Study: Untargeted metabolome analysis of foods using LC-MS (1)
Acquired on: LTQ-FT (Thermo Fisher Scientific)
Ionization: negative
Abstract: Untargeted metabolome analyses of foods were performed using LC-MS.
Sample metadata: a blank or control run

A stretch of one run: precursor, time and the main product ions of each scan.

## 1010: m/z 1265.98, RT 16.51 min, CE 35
'683.63' '3' / '1005.99' '4' / '1105.88' '100' / '1106.61' '4' / '1247.23' '10'

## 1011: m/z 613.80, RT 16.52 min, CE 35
'312.21' '27' / '525.60' '25' / '540.95' '35' / '567.79' '95' / '581.92' '84' / '590.81' '23' / '595.66' '100' / '613.92' '41'

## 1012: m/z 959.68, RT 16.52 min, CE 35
'913.14' '100' / '936.37' '65' / '941.47' '49'

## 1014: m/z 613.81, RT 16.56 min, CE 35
'362.37' '9' / '523.72' '32' / '528.97' '80' / '545.81' '16' / '567.73' '29' / '582.00' '29' / '582.87' '29' / '584.34' '100' / '613.47' '18'

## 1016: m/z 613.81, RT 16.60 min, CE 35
'393.12' '24' / '462.83' '84' / '467.51' '21' / '522.66' '35' / '523.83' '100' / '527.11' '36' / '567.77' '76' / '595.01' '66' / '599.80' '42' / '604.19' '29'

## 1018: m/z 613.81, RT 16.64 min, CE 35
'261.73' '91' / '467.06' '42' / '468.20' '84' / '488.10' '91' / '568.10' '24' / '570.94' '100' / '590.70' '44' / '595.34' '75' / '596.09' '30' / '604.87' '24'

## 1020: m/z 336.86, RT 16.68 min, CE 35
'146.88' '8' / '190.88' '100' / '262.85' '3' / '290.81' '2' / '292.87' '83'

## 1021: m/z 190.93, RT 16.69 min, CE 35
'146.81' '100'

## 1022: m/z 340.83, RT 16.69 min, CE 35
'251.00' '3' / '279.06' '4' / '294.84' '55' / '296.81' '100' / '312.87' '19' / '322.86' '61' / '340.81' '5'

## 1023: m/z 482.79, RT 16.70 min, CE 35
'190.76' '6' / '336.90' '100' / '396.85' '5' / '414.04' '7' / '436.88' '12' / '439.07' '9' / '447.88' '6' / '464.80' '19' / '469.44' '19' / '473.71' '11'

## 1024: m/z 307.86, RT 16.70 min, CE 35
'211.19' '3' / '217.75' '4' / '219.88' '3' / '261.20' '3' / '261.99' '4' / '263.89' '100' / '288.92' '5'

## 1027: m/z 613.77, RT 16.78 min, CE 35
'467.97' '15' / '523.78' '100' / '612.02' '47' / '613.64' '28'

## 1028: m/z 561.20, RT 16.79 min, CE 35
'471.03' '73' / '513.61' '22' / '515.30' '41' / '516.01' '96' / '516.80' '73' / '525.59' '23' / '540.47' '61' / '543.68' '100' / '545.79' '95' / '547.69' '43'

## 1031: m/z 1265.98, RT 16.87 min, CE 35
'1006.08' '16' / '1105.97' '100'

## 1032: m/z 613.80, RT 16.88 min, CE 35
'481.61' '33' / '567.97' '72' / '568.78' '33' / '586.33' '100' / '590.29' '79' / '595.55' '25' / '597.98' '15'

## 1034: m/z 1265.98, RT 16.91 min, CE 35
'906.06' '14' / '1006.06' '27' / '1106.02' '100' / '1221.89' '10' / '1238.75' '75'

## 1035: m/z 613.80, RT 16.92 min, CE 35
'526.94' '14' / '567.81' '100' / '568.46' '26' / '589.71' '33' / '591.37' '64' / '595.61' '28' / '596.85' '44' / '604.36' '37'

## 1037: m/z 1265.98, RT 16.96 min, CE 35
'1105.97' '100'

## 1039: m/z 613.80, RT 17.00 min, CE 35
'517.86' '38' / '520.07' '31' / '523.61' '43' / '531.03' '15' / '540.76' '100' / '544.80' '27' / '569.71' '53' / '590.72' '20' / '595.25' '15' / '604.82' '56'

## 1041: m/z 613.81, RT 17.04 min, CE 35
'456.14' '20' / '523.90' '17' / '524.85' '27' / '567.82' '42' / '568.60' '73' / '581.82' '60' / '591.23' '27' / '604.89' '100'

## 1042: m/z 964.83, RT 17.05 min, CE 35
'804.19' '11' / '879.51' '12' / '896.55' '31' / '946.37' '100'

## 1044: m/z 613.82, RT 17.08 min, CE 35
'399.57' '10' / '524.17' '12' / '545.67' '20' / '567.78' '80' / '569.98' '13' / '573.72' '16' / '578.80' '13' / '583.27' '13' / '595.37' '45' / '604.92' '100'

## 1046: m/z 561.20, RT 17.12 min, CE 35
'443.04' '17' / '486.83' '32' / '514.86' '95' / '515.98' '92' / '533.72' '36' / '538.40' '74' / '542.72' '48' / '551.07' '100' / '552.05' '34' / '554.25' '33'

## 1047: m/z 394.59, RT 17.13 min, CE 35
'181.07' '17' / '227.79' '36' / '299.01' '19' / '304.17' '27' / '347.94' '30' / '349.43' '100' / '351.03' '80' / '356.92' '25' / '369.27' '41' / '375.72' '37'

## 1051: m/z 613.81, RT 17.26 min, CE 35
'489.12' '7' / '511.88' '11' / '540.01' '14' / '545.79' '11' / '562.55' '21' / '567.83' '65' / '582.61' '100' / '593.83' '25' / '604.82' '44' / '614.13' '44'

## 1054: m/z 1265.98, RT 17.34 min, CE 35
'906.33' '10' / '1006.07' '35' / '1105.91' '100'

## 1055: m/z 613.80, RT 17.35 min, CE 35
'477.43' '19' / '521.92' '15' / '523.86' '77' / '527.71' '40' / '567.51' '100' / '568.38' '39' / '586.73' '78' / '595.60' '37' / '599.64' '88'

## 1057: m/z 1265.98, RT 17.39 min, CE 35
'906.10' '15' / '1005.98' '100' / '1106.12' '77'

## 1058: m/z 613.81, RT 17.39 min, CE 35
'567.65' '100' / '569.82' '46' / '586.79' '70' / '594.33' '33' / '595.82' '95' / '597.68' '61' / '603.14' '52'

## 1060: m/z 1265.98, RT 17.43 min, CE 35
'600.23' '3' / '1006.18' '18' / '1106.06' '100' / '1191.47' '3'
